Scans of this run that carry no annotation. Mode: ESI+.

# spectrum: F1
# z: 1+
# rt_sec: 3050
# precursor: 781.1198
m/z | intensité
:-: | :-:
88.069 | 1.00
102.003 | 0.07
184.002 | 0.22
399.096 | 0.08
467.922 | 0.20
509.799 | 0.11
524.988 | 0.11
550.750 | 0.11
551.888 | 0.57
556.916 | 0.21
576.578 | 0.11
583.899 | 0.29
598.331 | 0.07
722.457 | 0.21
END

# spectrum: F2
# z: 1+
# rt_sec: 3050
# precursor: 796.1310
m/z | intensité
:-: | :-:
102.039 | 1.00
184.108 | 0.10
400.846 | 0.02
469.899 | 0.04
470.843 | 0.02
485.852 | 0.02
512.967 | 0.07
528.159 | 0.04
554.802 | 0.14
555.204 | 0.03
586.941 | 0.06
598.335 | 0.03
629.106 | 0.02
739.518 | 0.04
END

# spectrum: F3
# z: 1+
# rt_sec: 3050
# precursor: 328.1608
m/z | intensité
:-: | :-:
57.005 | 0.12
68.891 | 0.03
73.028 | 0.05
74.075 | 0.03
99.004 | 0.19
153.142 | 0.04
154.111 | 0.03
221.074 | 0.55
224.884 | 0.15
225.228 | 0.11
227.037 | 0.07
239.123 | 1.00
250.987 | 0.04
252.038 | 0.06
END

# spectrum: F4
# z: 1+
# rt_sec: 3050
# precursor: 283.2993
m/z | intensité
:-: | :-:
54.932 | 0.11
88.060 | 0.39
142.014 | 1.00
END

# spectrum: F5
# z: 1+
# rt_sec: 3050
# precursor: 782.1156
m/z | intensité
:-: | :-:
88.039 | 0.16
184.060 | 1.00
185.091 | 0.05
470.830 | 0.04
512.920 | 0.04
527.812 | 0.04
555.059 | 0.12
586.805 | 0.05
587.238 | 0.02
END

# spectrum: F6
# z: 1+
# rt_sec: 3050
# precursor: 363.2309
m/z | intensité
:-: | :-:
56.916 | 0.28
102.138 | 0.70
149.013 | 1.00
251.011 | 0.07
END

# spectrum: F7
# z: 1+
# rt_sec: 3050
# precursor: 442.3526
m/z | intensité
:-: | :-:
57.049 | 0.19
58.949 | 0.89
60.032 | 0.15
70.977 | 0.18
99.017 | 1.00
100.088 | 0.23
117.104 | 0.29
352.843 | 0.26
353.212 | 0.25
372.981 | 0.21
382.369 | 0.17
386.123 | 0.20
400.329 | 0.15
424.298 | 0.14
END

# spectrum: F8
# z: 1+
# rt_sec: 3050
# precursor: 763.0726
m/z | intensité
:-: | :-:
88.025 | 1.00
279.218 | 0.11
300.070 | 0.13
356.442 | 0.23
360.112 | 0.10
518.434 | 0.11
525.702 | 0.10
536.800 | 0.23
539.709 | 0.12
556.582 | 0.10
666.413 | 0.11
685.160 | 0.10
691.823 | 0.11
708.269 | 0.14
END

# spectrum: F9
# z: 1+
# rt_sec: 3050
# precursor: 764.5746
m/z | intensité
:-: | :-:
86.037 | 0.07
88.087 | 0.04
95.113 | 0.04
184.041 | 1.00
226.738 | 0.04
264.158 | 0.09
480.397 | 0.04
523.403 | 0.04
586.672 | 0.03
625.302 | 0.08
625.755 | 0.13
674.958 | 0.03
679.452 | 0.06
681.888 | 0.04
END

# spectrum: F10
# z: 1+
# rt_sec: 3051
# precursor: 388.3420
m/z | intensité
:-: | :-:
56.954 | 0.12
70.986 | 0.16
72.991 | 0.08
101.101 | 0.16
102.136 | 0.12
111.011 | 0.41
128.988 | 1.00
133.126 | 0.07
146.997 | 0.55
228.083 | 0.07
240.162 | 0.07
284.997 | 0.07
354.969 | 0.06
370.239 | 0.06
END

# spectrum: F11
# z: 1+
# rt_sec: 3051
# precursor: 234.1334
m/z | intensité
:-: | :-:
56.972 | 1.00
58.977 | 0.03
95.030 | 0.07
101.055 | 0.06
109.108 | 0.05
119.046 | 0.03
121.116 | 0.03
123.001 | 0.09
161.029 | 0.03
175.173 | 0.03
179.121 | 0.96
189.006 | 0.03
217.118 | 0.05
219.131 | 0.03
END

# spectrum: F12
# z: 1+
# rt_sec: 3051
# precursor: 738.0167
m/z | intensité
:-: | :-:
74.075 | 0.06
88.112 | 0.10
102.123 | 1.00
400.837 | 0.07
427.994 | 0.06
469.809 | 0.15
483.812 | 0.05
510.795 | 0.06
511.729 | 0.09
512.053 | 0.08
526.880 | 0.16
541.080 | 0.09
553.955 | 0.36
660.235 | 0.06
END

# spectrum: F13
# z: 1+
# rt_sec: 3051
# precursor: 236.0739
m/z | intensité
:-: | :-:
56.010 | 0.06
56.919 | 1.00
57.951 | 0.27
58.904 | 0.09
95.021 | 0.48
102.117 | 0.53
105.139 | 0.08
122.024 | 0.09
140.992 | 0.50
179.089 | 0.28
180.103 | 0.86
190.210 | 0.06
194.135 | 0.10
219.063 | 0.97
END

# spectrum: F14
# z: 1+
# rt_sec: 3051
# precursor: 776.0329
m/z | intensité
:-: | :-:
102.127 | 0.86
401.893 | 0.36
428.839 | 0.71
470.786 | 0.79
485.850 | 0.51
512.930 | 1.00
516.850 | 0.52
544.802 | 0.73
545.249 | 0.43
554.934 | 0.42
580.773 | 0.37
593.831 | 0.37
607.966 | 0.44
718.058 | 0.78
END

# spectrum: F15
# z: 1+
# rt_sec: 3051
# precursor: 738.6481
m/z | intensité
:-: | :-:
85.945 | 0.04
88.004 | 0.03
102.122 | 0.12
103.068 | 0.03
125.010 | 0.03
184.040 | 1.00
185.027 | 0.13
475.306 | 0.03
492.920 | 0.04
493.544 | 0.03
501.432 | 0.03
507.771 | 0.03
616.735 | 0.03
617.096 | 0.05
END

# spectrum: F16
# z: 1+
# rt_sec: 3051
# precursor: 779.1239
m/z | intensité
:-: | :-:
88.114 | 0.48
102.039 | 1.00
386.739 | 0.33
387.670 | 0.23
430.107 | 0.20
513.782 | 0.44
517.486 | 0.26
544.881 | 0.30
545.906 | 0.41
550.018 | 0.78
566.782 | 0.20
581.850 | 0.52
582.216 | 0.29
718.918 | 0.25
END

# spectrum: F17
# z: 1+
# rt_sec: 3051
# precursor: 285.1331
m/z | intensité
:-: | :-:
56.958 | 0.53
62.980 | 0.20
71.069 | 0.38
85.079 | 0.25
88.066 | 0.55
89.047 | 0.29
99.000 | 0.77
109.019 | 0.31
142.048 | 1.00
143.107 | 0.73
144.053 | 0.82
149.069 | 0.24
268.933 | 0.60
270.813 | 0.29
END

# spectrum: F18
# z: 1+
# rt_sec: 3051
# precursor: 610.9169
m/z | intensité
:-: | :-:
72.893 | 0.14
239.160 | 0.26
286.065 | 0.17
299.096 | 0.23
300.056 | 0.13
355.101 | 0.67
356.045 | 1.00
384.651 | 0.20
416.187 | 0.11
426.900 | 0.11
441.846 | 0.14
468.949 | 0.09
483.950 | 0.10
511.009 | 0.13
END

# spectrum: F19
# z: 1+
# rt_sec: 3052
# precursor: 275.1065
m/z | intensité
:-: | :-:
56.987 | 0.17
94.936 | 0.07
105.039 | 1.00
109.025 | 0.14
128.987 | 0.09
135.094 | 0.13
148.973 | 0.09
177.089 | 0.12
197.014 | 0.49
200.931 | 0.09
217.038 | 0.14
219.137 | 0.11
247.108 | 0.11
257.189 | 0.22
END

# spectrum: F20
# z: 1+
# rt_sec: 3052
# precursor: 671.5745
m/z | intensité
:-: | :-:
95.054 | 0.10
202.036 | 0.19
284.304 | 0.07
303.253 | 0.22
355.924 | 0.06
356.272 | 0.12
367.812 | 0.08
427.166 | 0.07
497.046 | 0.08
511.745 | 0.09
547.819 | 0.08
609.450 | 0.10
611.519 | 0.11
671.567 | 1.00
END

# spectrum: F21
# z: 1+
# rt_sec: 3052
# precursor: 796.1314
m/z | intensité
:-: | :-:
102.074 | 1.00
103.112 | 0.09
184.125 | 0.14
355.097 | 0.06
430.125 | 0.09
432.785 | 0.06
438.727 | 0.07
512.969 | 0.07
524.467 | 0.07
526.855 | 0.07
528.811 | 0.06
555.786 | 0.12
587.739 | 0.11
780.984 | 0.11
END

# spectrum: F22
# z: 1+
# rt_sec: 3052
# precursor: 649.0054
m/z | intensité
:-: | :-:
356.841 | 1.00
380.916 | 0.46
398.987 | 0.32
413.958 | 0.31
422.962 | 0.37
440.971 | 0.33
464.700 | 0.39
483.056 | 0.75
497.026 | 0.46
497.541 | 0.50
521.912 | 0.76
538.944 | 0.43
549.025 | 0.85
580.960 | 0.33
END

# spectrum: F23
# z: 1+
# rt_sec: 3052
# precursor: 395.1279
m/z | intensité
:-: | :-:
59.029 | 0.05
83.071 | 0.04
87.052 | 0.04
96.949 | 0.05
120.993 | 0.32
124.999 | 0.04
196.998 | 0.13
224.989 | 0.33
248.841 | 0.04
300.975 | 0.06
329.341 | 0.04
353.018 | 0.07
362.905 | 0.04
395.133 | 1.00
END

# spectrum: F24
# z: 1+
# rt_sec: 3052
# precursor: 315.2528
m/z | intensité
:-: | :-:
54.906 | 0.64
55.933 | 0.28
56.915 | 0.36
71.073 | 0.26
81.024 | 0.56
91.073 | 1.00
92.117 | 0.59
121.160 | 0.51
139.037 | 0.97
149.080 | 0.67
150.948 | 0.31
203.061 | 0.92
225.192 | 0.26
226.043 | 0.68
END

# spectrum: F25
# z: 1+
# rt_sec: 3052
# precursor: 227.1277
m/z | intensité
:-: | :-:
54.973 | 1.00
55.977 | 0.46
57.058 | 0.14
59.990 | 0.08
71.091 | 0.08
73.052 | 0.21
73.991 | 0.04
81.001 | 0.04
83.119 | 0.38
84.081 | 0.29
88.019 | 0.11
95.129 | 0.13
121.156 | 0.04
210.094 | 0.07
END

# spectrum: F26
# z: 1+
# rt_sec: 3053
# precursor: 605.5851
m/z | intensité
:-: | :-:
67.088 | 0.14
69.006 | 0.11
70.969 | 0.12
81.083 | 0.20
83.120 | 0.27
95.017 | 0.47
97.088 | 0.13
111.151 | 0.18
123.076 | 0.10
299.289 | 0.61
346.368 | 0.67
514.780 | 0.09
564.038 | 0.13
570.576 | 1.00
END

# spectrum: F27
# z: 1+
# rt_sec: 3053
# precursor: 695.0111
m/z | intensité
:-: | :-:
149.116 | 0.38
166.925 | 0.25
221.035 | 0.76
225.022 | 1.00
239.101 | 1.00
281.144 | 0.14
295.069 | 0.58
299.015 | 0.71
313.048 | 0.16
369.091 | 0.51
471.936 | 0.13
514.001 | 0.18
555.980 | 0.22
588.005 | 0.10
END

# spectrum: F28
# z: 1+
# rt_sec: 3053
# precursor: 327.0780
m/z | intensité
:-: | :-:
56.946 | 0.06
72.920 | 0.11
90.978 | 0.04
98.942 | 0.18
111.094 | 0.04
221.048 | 0.66
224.998 | 0.29
226.817 | 0.06
232.923 | 0.04
233.967 | 0.05
239.087 | 1.00
244.051 | 0.05
252.024 | 0.03
310.016 | 0.03
END

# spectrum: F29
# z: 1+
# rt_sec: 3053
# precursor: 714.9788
m/z | intensité
:-: | :-:
121.018 | 0.30
355.687 | 0.36
383.823 | 0.66
398.744 | 0.33
425.827 | 0.74
441.068 | 0.26
467.923 | 0.34
482.934 | 0.45
509.872 | 1.00
542.107 | 0.36
563.820 | 0.25
577.880 | 0.71
591.037 | 0.27
605.004 | 0.53
END

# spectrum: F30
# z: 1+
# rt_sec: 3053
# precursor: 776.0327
m/z | intensité
:-: | :-:
88.104 | 1.00
310.989 | 0.31
428.961 | 0.29
429.752 | 0.32
443.537 | 0.38
470.926 | 0.32
471.985 | 0.32
523.062 | 0.53
529.922 | 0.35
540.560 | 0.35
545.018 | 0.39
545.849 | 0.68
549.937 | 1.00
718.974 | 0.45
END

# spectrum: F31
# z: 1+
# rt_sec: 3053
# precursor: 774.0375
m/z | intensité
:-: | :-:
149.138 | 0.30
166.998 | 0.33
220.995 | 0.85
225.052 | 0.77
239.157 | 1.00
295.128 | 0.49
298.960 | 0.41
299.273 | 0.20
312.757 | 0.18
369.197 | 0.56
464.882 | 0.17
506.843 | 0.26
538.881 | 0.17
602.101 | 0.17
END

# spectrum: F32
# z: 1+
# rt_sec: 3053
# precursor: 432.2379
m/z | intensité
:-: | :-:
72.943 | 0.05
88.065 | 0.06
91.041 | 0.05
94.862 | 0.05
98.930 | 0.12
102.060 | 0.14
111.116 | 0.05
119.123 | 1.00
135.082 | 0.22
147.124 | 0.09
280.955 | 0.05
351.790 | 0.05
357.974 | 0.05
362.103 | 0.08
END

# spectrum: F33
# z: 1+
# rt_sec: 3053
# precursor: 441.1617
m/z | intensité
:-: | :-:
58.933 | 0.43
88.063 | 1.00
98.998 | 0.97
99.938 | 0.38
117.049 | 0.18
353.026 | 0.27
355.371 | 0.07
358.099 | 0.17
371.760 | 0.60
395.020 | 0.06
399.289 | 0.09
399.685 | 0.15
400.074 | 0.12
403.941 | 0.08
END

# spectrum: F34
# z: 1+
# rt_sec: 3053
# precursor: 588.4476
m/z | intensité
:-: | :-:
88.123 | 1.00
102.098 | 0.15
110.088 | 0.06
110.954 | 0.07
356.671 | 0.12
371.859 | 0.10
441.031 | 0.07
445.816 | 0.08
469.051 | 0.05
485.301 | 0.05
497.305 | 0.06
553.326 | 0.07
567.683 | 0.10
570.626 | 0.14
END

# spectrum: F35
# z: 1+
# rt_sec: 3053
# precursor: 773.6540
m/z | intensité
:-: | :-:
184.087 | 1.00
185.065 | 0.10
239.060 | 0.08
424.714 | 0.10
425.156 | 0.04
466.904 | 0.09
481.854 | 0.10
508.882 | 0.19
512.786 | 0.07
534.947 | 0.05
540.875 | 0.12
603.960 | 0.17
649.418 | 0.05
713.925 | 0.08
END

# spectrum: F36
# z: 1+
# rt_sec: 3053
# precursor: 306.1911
m/z | intensité
:-: | :-:
55.014 | 0.10
71.061 | 0.06
73.044 | 0.09
88.055 | 0.41
88.951 | 0.06
99.022 | 1.00
106.967 | 0.04
113.052 | 0.10
121.088 | 0.04
143.039 | 0.04
164.997 | 0.04
246.066 | 0.07
250.261 | 0.06
288.040 | 0.07
END

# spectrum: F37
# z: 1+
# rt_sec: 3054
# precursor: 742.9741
m/z | intensité
:-: | :-:
399.799 | 0.15
411.728 | 0.21
426.652 | 0.18
453.667 | 0.31
468.743 | 0.38
495.805 | 0.45
496.142 | 0.16
510.697 | 0.47
511.064 | 0.31
524.904 | 0.15
537.899 | 1.00
577.790 | 0.22
619.416 | 0.16
619.803 | 0.78
END

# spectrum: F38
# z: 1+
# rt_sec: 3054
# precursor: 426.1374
m/z | intensité
:-: | :-:
88.094 | 0.15
99.016 | 0.04
100.942 | 0.21
102.048 | 0.11
131.151 | 0.04
201.977 | 0.03
228.992 | 0.33
271.008 | 0.33
349.021 | 0.07
355.725 | 1.00
369.950 | 0.05
384.022 | 0.28
409.170 | 0.06
426.134 | 0.20
END

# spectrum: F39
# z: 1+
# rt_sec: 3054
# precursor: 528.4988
m/z | intensité
:-: | :-:
102.140 | 1.00
103.115 | 0.23
104.121 | 0.26
184.069 | 0.31
403.480 | 0.02
469.092 | 0.03
511.384 | 0.08
END

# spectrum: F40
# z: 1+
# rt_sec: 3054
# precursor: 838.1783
m/z | intensité
:-: | :-:
88.007 | 0.14
184.148 | 0.69
303.193 | 0.10
357.958 | 0.13
363.070 | 0.10
364.942 | 0.14
427.055 | 0.29
510.813 | 0.16
525.988 | 0.21
552.949 | 1.00
555.827 | 0.13
584.978 | 0.30
585.310 | 0.10
775.942 | 0.10
END

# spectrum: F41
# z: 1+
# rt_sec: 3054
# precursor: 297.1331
m/z | intensité
:-: | :-:
54.939 | 0.26
57.009 | 0.27
69.040 | 0.18
70.946 | 0.13
72.990 | 0.23
81.077 | 0.13
90.980 | 0.29
133.044 | 0.11
225.116 | 0.44
226.074 | 0.16
227.008 | 1.00
228.970 | 0.18
281.005 | 0.14
283.033 | 0.22
END

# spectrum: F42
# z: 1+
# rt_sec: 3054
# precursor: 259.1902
m/z | intensité
:-: | :-:
54.975 | 0.63
57.089 | 0.84
71.011 | 0.39
81.027 | 0.41
100.978 | 0.98
104.995 | 0.50
110.985 | 1.00
119.153 | 0.50
123.040 | 0.77
129.068 | 0.54
147.135 | 0.83
174.966 | 0.61
231.247 | 0.69
241.132 | 0.71
END

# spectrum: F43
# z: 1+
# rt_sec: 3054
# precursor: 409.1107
m/z | intensité
:-: | :-:
56.945 | 0.06
85.044 | 0.07
109.055 | 0.11
111.069 | 0.07
138.924 | 0.06
225.212 | 0.07
228.898 | 0.65
271.020 | 1.00
279.045 | 0.05
333.159 | 0.07
349.063 | 0.07
352.821 | 0.13
356.835 | 0.18
391.141 | 0.08
END

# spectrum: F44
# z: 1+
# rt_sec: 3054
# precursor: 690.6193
m/z | intensité
:-: | :-:
135.033 | 0.08
184.094 | 0.17
233.255 | 0.06
243.187 | 0.14
259.146 | 0.06
356.679 | 0.06
369.321 | 1.00
369.947 | 0.06
479.121 | 0.07
506.866 | 0.07
521.716 | 0.09
522.029 | 0.07
548.866 | 0.10
592.565 | 0.08
END

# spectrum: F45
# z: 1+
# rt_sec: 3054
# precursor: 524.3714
m/z | intensité
:-: | :-:
86.004 | 0.09
87.959 | 0.10
101.979 | 0.05
104.144 | 0.49
123.019 | 0.03
184.001 | 1.00
226.058 | 0.05
341.188 | 0.03
358.986 | 0.07
387.763 | 0.03
411.349 | 0.02
429.195 | 0.04
447.210 | 0.02
506.401 | 0.12
END

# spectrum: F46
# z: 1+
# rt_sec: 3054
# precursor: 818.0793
m/z | intensité
:-: | :-:
85.976 | 0.12
183.999 | 1.00
186.088 | 0.11
384.752 | 0.11
428.855 | 0.10
442.110 | 0.14
468.923 | 0.23
484.842 | 0.12
495.015 | 0.12
530.906 | 0.12
552.904 | 0.47
557.729 | 0.14
585.131 | 0.23
622.591 | 0.10
END

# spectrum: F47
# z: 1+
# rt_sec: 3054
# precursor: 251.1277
m/z | intensité
:-: | :-:
56.988 | 0.10
58.913 | 1.00
81.027 | 0.03
94.982 | 0.09
98.989 | 0.19
117.062 | 0.03
119.985 | 0.09
121.103 | 0.03
148.975 | 0.28
152.928 | 0.07
162.927 | 0.04
191.176 | 0.03
195.057 | 0.03
233.132 | 0.09
END

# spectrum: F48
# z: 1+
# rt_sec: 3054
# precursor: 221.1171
m/z | intensité
:-: | :-:
72.972 | 0.92
74.044 | 0.52
74.892 | 0.07
87.076 | 0.13
90.992 | 1.00
92.063 | 0.57
110.003 | 0.05
134.006 | 0.04
137.976 | 0.07
148.138 | 0.04
162.122 | 0.07
166.154 | 0.05
179.836 | 0.09
180.179 | 0.06
END

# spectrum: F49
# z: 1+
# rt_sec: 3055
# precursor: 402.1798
m/z | intensité
:-: | :-:
91.049 | 0.09
99.082 | 1.00
100.020 | 0.35
171.060 | 0.15
221.038 | 0.13
222.047 | 0.27
225.000 | 0.52
226.018 | 0.45
239.136 | 0.20
240.104 | 0.32
295.094 | 0.12
296.154 | 0.37
300.016 | 0.13
314.126 | 0.16
END

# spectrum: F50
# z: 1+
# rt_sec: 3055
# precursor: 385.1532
m/z | intensité
:-: | :-:
149.093 | 0.18
167.107 | 0.20
220.961 | 0.28
223.089 | 0.48
225.141 | 0.44
225.974 | 0.27
226.958 | 1.00
239.059 | 0.29
240.128 | 0.15
240.973 | 0.45
297.127 | 0.25
299.071 | 0.22
300.962 | 0.36
358.788 | 0.18
END

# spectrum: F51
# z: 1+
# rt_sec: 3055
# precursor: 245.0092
m/z | intensité
:-: | :-:
54.952 | 0.94
56.001 | 0.31
73.006 | 0.23
84.092 | 0.48
98.956 | 1.00
111.089 | 0.25
119.021 | 0.60
133.029 | 0.25
144.946 | 0.42
161.018 | 0.93
162.934 | 0.75
183.110 | 0.34
199.124 | 0.24
216.979 | 0.53
END

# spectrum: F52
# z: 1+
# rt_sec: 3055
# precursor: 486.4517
m/z | intensité
:-: | :-:
59.943 | 0.97
102.099 | 1.00
121.865 | 0.09
178.924 | 0.09
185.203 | 0.13
257.065 | 0.09
284.341 | 0.11
285.149 | 0.09
374.871 | 0.19
375.281 | 0.17
386.880 | 0.19
402.975 | 0.27
404.776 | 0.10
426.424 | 0.09
END

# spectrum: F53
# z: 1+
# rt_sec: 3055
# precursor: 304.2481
m/z | intensité
:-: | :-:
56.963 | 0.04
69.044 | 0.35
71.023 | 0.07
72.891 | 0.04
80.984 | 0.04
87.972 | 0.08
99.027 | 0.14
111.006 | 1.00
113.048 | 0.11
142.994 | 0.04
199.134 | 0.05
215.086 | 0.11
286.209 | 0.05
304.247 | 0.21
END

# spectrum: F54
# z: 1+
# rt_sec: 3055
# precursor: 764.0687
m/z | intensité
:-: | :-:
84.043 | 0.08
88.110 | 0.28
102.084 | 1.00
103.111 | 0.15
358.687 | 0.09
448.153 | 0.07
496.888 | 0.21
497.398 | 0.07
514.802 | 0.08
538.701 | 0.08
570.544 | 0.07
575.347 | 0.06
603.819 | 0.09
747.089 | 0.20
END

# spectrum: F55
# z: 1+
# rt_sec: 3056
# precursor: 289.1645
m/z | intensité
:-: | :-:
54.974 | 0.10
56.964 | 0.19
80.935 | 0.15
85.119 | 0.09
99.076 | 1.00
117.160 | 0.09
120.125 | 0.09
120.959 | 0.15
125.034 | 0.14
161.064 | 0.09
201.039 | 0.09
218.957 | 0.08
229.174 | 0.13
271.189 | 0.19
END

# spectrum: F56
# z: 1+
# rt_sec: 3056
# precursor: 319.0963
m/z | intensité
:-: | :-:
74.998 | 0.12
98.978 | 1.00
105.051 | 0.14
109.147 | 0.12
113.152 | 0.15
121.093 | 0.79
123.058 | 0.14
148.876 | 0.18
149.189 | 0.10
208.850 | 0.09
218.891 | 0.12
225.092 | 0.37
259.135 | 0.15
263.151 | 0.10
END

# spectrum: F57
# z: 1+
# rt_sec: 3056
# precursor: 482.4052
m/z | intensité
:-: | :-:
88.084 | 0.39
88.963 | 0.44
99.122 | 0.29
99.929 | 0.18
102.058 | 0.27
104.026 | 0.15
133.115 | 0.73
142.048 | 1.00
176.883 | 0.12
177.200 | 0.19
282.840 | 0.13
283.204 | 0.52
370.351 | 0.18
398.971 | 0.23
END

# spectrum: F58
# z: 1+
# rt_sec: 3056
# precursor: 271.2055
m/z | intensité
:-: | :-:
54.951 | 0.19
69.043 | 0.09
88.002 | 0.56
95.044 | 0.09
97.127 | 0.09
98.969 | 0.19
101.022 | 0.11
107.067 | 0.06
109.139 | 0.08
123.062 | 0.07
130.011 | 0.51
142.062 | 1.00
161.036 | 0.08
228.992 | 0.15
END

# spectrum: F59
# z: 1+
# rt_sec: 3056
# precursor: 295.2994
m/z | intensité
:-: | :-:
57.000 | 0.09
72.939 | 0.24
91.055 | 0.23
122.989 | 0.02
221.204 | 0.03
225.083 | 1.00
226.981 | 0.16
249.188 | 0.03
END

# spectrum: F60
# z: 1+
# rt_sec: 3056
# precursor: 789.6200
m/z | intensité
:-: | :-:
86.067 | 0.04
184.110 | 1.00
185.036 | 0.20
185.991 | 0.07
END

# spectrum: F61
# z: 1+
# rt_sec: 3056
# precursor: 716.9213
m/z | intensité
:-: | :-:
399.822 | 0.43
426.733 | 0.41
427.673 | 0.34
428.036 | 0.39
442.923 | 0.37
469.766 | 0.62
483.906 | 0.36
484.938 | 0.32
511.983 | 1.00
515.759 | 0.55
522.803 | 0.48
579.912 | 0.45
593.136 | 0.33
606.938 | 0.39
END

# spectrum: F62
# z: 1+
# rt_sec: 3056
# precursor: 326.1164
m/z | intensité
:-: | :-:
56.896 | 0.06
59.001 | 0.20
70.983 | 0.05
88.101 | 0.03
88.927 | 0.02
102.098 | 0.03
116.980 | 0.04
121.042 | 0.06
165.126 | 0.07
179.964 | 0.03
183.147 | 0.05
242.034 | 1.00
284.065 | 0.06
308.187 | 0.03
END

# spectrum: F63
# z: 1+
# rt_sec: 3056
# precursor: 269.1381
m/z | intensité
:-: | :-:
54.899 | 0.35
55.995 | 0.10
57.019 | 0.23
71.025 | 0.20
81.979 | 0.06
82.973 | 0.10
88.028 | 0.05
99.014 | 1.00
100.002 | 0.59
104.953 | 0.05
110.983 | 0.06
167.877 | 0.06
228.099 | 0.09
252.158 | 0.06
END

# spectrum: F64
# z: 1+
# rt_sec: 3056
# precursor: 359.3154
m/z | intensité
:-: | :-:
54.976 | 0.08
56.961 | 0.06
71.010 | 0.05
73.062 | 0.03
81.019 | 0.06
83.055 | 0.03
96.915 | 0.05
99.041 | 1.00
100.055 | 0.44
225.049 | 0.03
226.076 | 0.03
269.099 | 0.04
270.123 | 0.20
341.226 | 0.07
END

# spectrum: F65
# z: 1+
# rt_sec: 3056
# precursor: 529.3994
m/z | intensité
:-: | :-:
87.076 | 0.03
88.106 | 0.12
103.085 | 0.52
104.075 | 0.62
142.102 | 0.03
184.101 | 1.00
285.147 | 0.03
411.090 | 0.08
427.187 | 0.03
452.988 | 0.03
483.417 | 0.03
511.419 | 0.11
512.276 | 0.03
520.401 | 0.03
END

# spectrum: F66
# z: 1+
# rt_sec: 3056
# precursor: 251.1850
m/z | intensité
:-: | :-:
56.930 | 0.40
58.991 | 1.00
59.910 | 0.40
88.124 | 0.12
101.093 | 0.20
149.095 | 0.16
150.055 | 0.23
192.177 | 0.18
196.106 | 0.38
206.078 | 0.12
210.047 | 0.10
224.149 | 0.21
233.911 | 0.25
235.136 | 0.74
END

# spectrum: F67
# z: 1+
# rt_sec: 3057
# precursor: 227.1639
m/z | intensité
:-: | :-:
54.983 | 1.00
57.006 | 0.03
68.997 | 0.04
70.971 | 0.02
73.016 | 0.24
81.088 | 0.02
83.086 | 0.64
95.044 | 0.03
97.032 | 0.02
100.116 | 0.04
102.102 | 0.03
107.072 | 0.04
121.119 | 0.03
END

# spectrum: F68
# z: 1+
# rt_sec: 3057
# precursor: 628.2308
m/z | intensité
:-: | :-:
81.015 | 0.25
168.002 | 0.26
223.114 | 0.41
227.037 | 1.00
228.979 | 0.25
239.005 | 0.76
240.183 | 0.37
241.123 | 0.65
297.002 | 0.29
300.978 | 0.53
301.965 | 0.37
353.720 | 0.25
355.082 | 0.50
373.098 | 0.26
END

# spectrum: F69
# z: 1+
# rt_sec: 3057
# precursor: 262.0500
m/z | intensité
:-: | :-:
83.041 | 0.24
98.988 | 0.80
115.864 | 0.15
133.050 | 0.16
135.958 | 0.19
141.182 | 0.15
143.014 | 0.16
159.166 | 0.30
159.909 | 0.40
177.883 | 1.00
216.128 | 0.23
218.210 | 0.20
219.980 | 0.22
244.174 | 0.44
END

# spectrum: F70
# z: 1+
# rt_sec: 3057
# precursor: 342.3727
m/z | intensité
:-: | :-:
54.933 | 0.21
56.937 | 1.00
71.061 | 0.48
73.960 | 0.16
83.027 | 0.19
85.058 | 0.32
88.105 | 0.56
91.054 | 0.32
97.099 | 0.33
99.098 | 0.61
99.897 | 0.33
102.121 | 0.40
111.070 | 0.11
326.252 | 0.11
END

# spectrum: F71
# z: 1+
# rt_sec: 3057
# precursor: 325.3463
m/z | intensité
:-: | :-:
57.020 | 1.00
58.968 | 0.15
69.077 | 0.32
81.010 | 0.15
88.038 | 0.12
94.992 | 0.16
97.090 | 0.52
109.046 | 0.20
111.079 | 0.30
115.130 | 0.20
123.120 | 0.13
129.164 | 0.18
159.059 | 0.11
161.005 | 0.18
END

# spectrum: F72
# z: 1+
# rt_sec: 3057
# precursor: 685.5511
m/z | intensité
:-: | :-:
72.982 | 0.08
95.115 | 0.10
225.217 | 0.12
300.240 | 0.07
341.047 | 0.12
355.102 | 0.11
359.188 | 0.14
360.033 | 0.20
429.168 | 0.06
430.071 | 0.11
467.348 | 0.10
570.562 | 1.00
624.880 | 0.06
668.328 | 0.07
END

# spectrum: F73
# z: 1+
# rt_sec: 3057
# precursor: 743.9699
m/z | intensité
:-: | :-:
356.679 | 0.10
384.783 | 0.16
399.716 | 0.11
400.769 | 0.10
412.757 | 0.33
454.865 | 0.48
469.828 | 0.32
496.871 | 0.54
511.883 | 0.73
525.824 | 0.22
538.954 | 1.00
578.765 | 0.17
620.551 | 0.15
620.959 | 0.72
END

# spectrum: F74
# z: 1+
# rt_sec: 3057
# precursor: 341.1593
m/z | intensité
:-: | :-:
54.891 | 0.17
73.082 | 0.55
81.040 | 0.05
85.036 | 0.05
91.043 | 0.51
94.991 | 0.04
99.110 | 1.00
109.074 | 0.03
123.131 | 0.03
224.979 | 0.03
269.054 | 0.02
285.331 | 0.03
298.982 | 0.02
324.981 | 0.16
END

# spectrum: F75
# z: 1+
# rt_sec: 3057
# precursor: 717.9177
m/z | intensité
:-: | :-:
384.741 | 0.25
386.792 | 0.44
400.695 | 0.29
428.713 | 0.51
442.803 | 0.45
470.753 | 0.28
485.830 | 0.39
495.825 | 0.22
512.869 | 0.51
516.791 | 0.33
523.861 | 1.00
565.979 | 0.20
580.946 | 0.43
607.999 | 0.26
END

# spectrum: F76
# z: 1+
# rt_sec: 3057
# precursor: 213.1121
m/z | intensité
:-: | :-:
54.993 | 0.26
56.937 | 0.36
68.941 | 0.63
71.025 | 0.13
73.008 | 0.13
81.103 | 0.15
83.104 | 0.24
98.995 | 0.46
107.130 | 0.13
111.017 | 0.20
126.073 | 0.19
141.104 | 0.18
153.086 | 0.21
213.110 | 1.00
END

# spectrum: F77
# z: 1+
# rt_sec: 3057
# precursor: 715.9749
m/z | intensité
:-: | :-:
356.710 | 0.28
384.760 | 0.74
399.669 | 0.33
426.773 | 1.00
441.849 | 0.32
468.820 | 0.73
483.866 | 0.30
510.931 | 0.86
514.858 | 0.54
542.915 | 0.38
563.989 | 0.30
578.997 | 0.56
591.984 | 0.25
606.051 | 0.40
END

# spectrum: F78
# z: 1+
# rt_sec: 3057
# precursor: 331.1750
m/z | intensité
:-: | :-:
56.965 | 0.17
71.037 | 0.13
72.929 | 0.08
81.109 | 0.08
91.046 | 0.10
92.013 | 0.10
95.075 | 0.08
98.920 | 1.00
102.091 | 0.06
159.187 | 0.06
175.045 | 0.07
228.906 | 0.12
270.991 | 0.11
313.352 | 0.16
END

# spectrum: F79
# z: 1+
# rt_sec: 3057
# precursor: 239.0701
m/z | intensité
:-: | :-:
57.016 | 0.50
59.993 | 0.15
68.883 | 0.18
73.041 | 0.48
89.079 | 0.48
91.096 | 0.65
95.083 | 0.16
96.930 | 0.13
105.023 | 0.58
109.020 | 0.14
123.167 | 0.17
163.028 | 0.17
197.033 | 0.13
221.076 | 1.00
END

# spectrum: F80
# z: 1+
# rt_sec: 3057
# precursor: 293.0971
m/z | intensité
:-: | :-:
56.997 | 0.08
58.928 | 0.09
69.072 | 0.05
82.996 | 0.05
95.032 | 0.09
97.118 | 0.06
101.043 | 1.00
123.016 | 0.69
136.991 | 0.06
149.016 | 0.22
177.140 | 0.07
197.110 | 0.05
209.169 | 0.10
236.908 | 0.05
END

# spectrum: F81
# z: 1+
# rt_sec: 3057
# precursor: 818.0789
m/z | intensité
:-: | :-:
113.094 | 0.34
183.937 | 0.85
358.214 | 0.36
425.838 | 0.34
484.784 | 0.39
494.523 | 0.43
527.001 | 0.79
553.680 | 0.74
553.988 | 1.00
557.601 | 0.45
620.895 | 0.35
690.116 | 0.40
695.052 | 0.41
748.518 | 0.34
END

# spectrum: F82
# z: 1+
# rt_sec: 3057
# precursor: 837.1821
m/z | intensité
:-: | :-:
102.078 | 1.00
125.141 | 0.14
183.912 | 0.81
263.112 | 0.13
356.939 | 0.13
385.791 | 0.12
551.805 | 0.19
552.211 | 0.21
554.987 | 0.12
582.878 | 0.20
583.969 | 0.49
653.325 | 0.14
768.634 | 0.13
778.757 | 0.18
END

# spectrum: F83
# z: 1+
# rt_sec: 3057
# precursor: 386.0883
m/z | intensité
:-: | :-:
72.943 | 0.18
74.006 | 0.19
91.021 | 0.16
148.918 | 0.16
166.948 | 0.17
220.997 | 0.14
222.095 | 0.26
225.046 | 0.55
226.072 | 0.74
238.952 | 0.19
239.985 | 0.40
296.142 | 0.12
299.979 | 0.33
357.717 | 1.00
END

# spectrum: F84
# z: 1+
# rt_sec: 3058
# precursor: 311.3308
m/z | intensité
:-: | :-:
57.008 | 0.08
69.028 | 0.04
71.011 | 0.03
73.037 | 0.16
83.099 | 0.03
91.030 | 0.17
109.057 | 0.02
221.082 | 0.78
225.083 | 0.37
226.951 | 0.04
239.074 | 1.00
END

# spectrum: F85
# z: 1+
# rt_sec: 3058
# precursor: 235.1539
m/z | intensité
:-: | :-:
54.932 | 0.02
56.996 | 0.35
95.102 | 0.03
101.078 | 0.02
109.056 | 0.02
118.087 | 0.02
123.090 | 0.03
133.036 | 0.01
147.075 | 0.02
175.068 | 0.02
179.099 | 0.41
217.152 | 0.02
219.044 | 0.02
235.154 | 1.00
END

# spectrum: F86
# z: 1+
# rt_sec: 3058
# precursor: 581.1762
m/z | intensité
:-: | :-:
197.050 | 0.72
197.980 | 0.29
354.170 | 0.18
381.672 | 1.00
382.085 | 0.84
412.056 | 0.75
423.921 | 0.74
465.543 | 0.31
466.004 | 0.79
501.992 | 0.17
507.788 | 0.17
508.127 | 0.23
539.702 | 0.19
564.341 | 0.29
END

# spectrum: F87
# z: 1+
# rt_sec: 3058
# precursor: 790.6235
m/z | intensité
:-: | :-:
86.058 | 0.08
88.041 | 0.04
142.073 | 0.04
184.002 | 1.00
185.120 | 0.21
186.003 | 0.07
193.131 | 0.02
342.234 | 0.02
398.885 | 0.03
463.515 | 0.03
731.617 | 0.06
742.950 | 0.02
747.410 | 0.03
772.812 | 0.05
END

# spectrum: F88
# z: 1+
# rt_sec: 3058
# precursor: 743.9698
m/z | intensité
:-: | :-:
88.111 | 0.26
184.016 | 0.17
286.205 | 0.48
386.877 | 0.15
414.755 | 0.44
456.730 | 0.38
498.866 | 0.55
512.885 | 0.15
513.848 | 0.73
527.860 | 0.21
540.902 | 1.00
541.435 | 0.18
580.680 | 0.17
622.937 | 0.80
END

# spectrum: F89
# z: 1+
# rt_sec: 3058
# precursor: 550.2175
m/z | intensité
:-: | :-:
221.078 | 0.08
222.097 | 0.08
223.019 | 0.06
238.901 | 0.06
239.300 | 0.05
240.084 | 0.12
241.158 | 0.06
298.140 | 0.05
356.761 | 0.35
383.788 | 0.09
384.777 | 1.00
426.834 | 0.64
468.915 | 0.41
510.932 | 0.16
END

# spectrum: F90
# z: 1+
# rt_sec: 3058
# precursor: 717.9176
m/z | intensité
:-: | :-:
184.086 | 1.00
400.824 | 0.51
426.936 | 0.32
429.903 | 0.35
485.917 | 0.31
496.738 | 0.45
499.828 | 0.61
513.947 | 0.45
524.790 | 0.75
539.826 | 0.46
552.810 | 0.32
566.703 | 0.45
608.982 | 0.37
658.891 | 0.30
END

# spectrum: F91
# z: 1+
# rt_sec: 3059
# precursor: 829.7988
m/z | intensité
:-: | :-:
71.025 | 0.07
110.934 | 0.05
175.158 | 0.05
184.150 | 0.53
185.080 | 0.06
225.048 | 0.04
272.331 | 0.05
523.362 | 0.28
523.774 | 0.03
524.357 | 0.05
570.593 | 1.00
571.199 | 0.11
571.722 | 0.05
646.545 | 0.19
END

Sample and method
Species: Homo sapiens
MS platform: Orbitrap Eclipse
Material: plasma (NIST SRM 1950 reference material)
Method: MS/MS in quadrupole linear ion trap
Title: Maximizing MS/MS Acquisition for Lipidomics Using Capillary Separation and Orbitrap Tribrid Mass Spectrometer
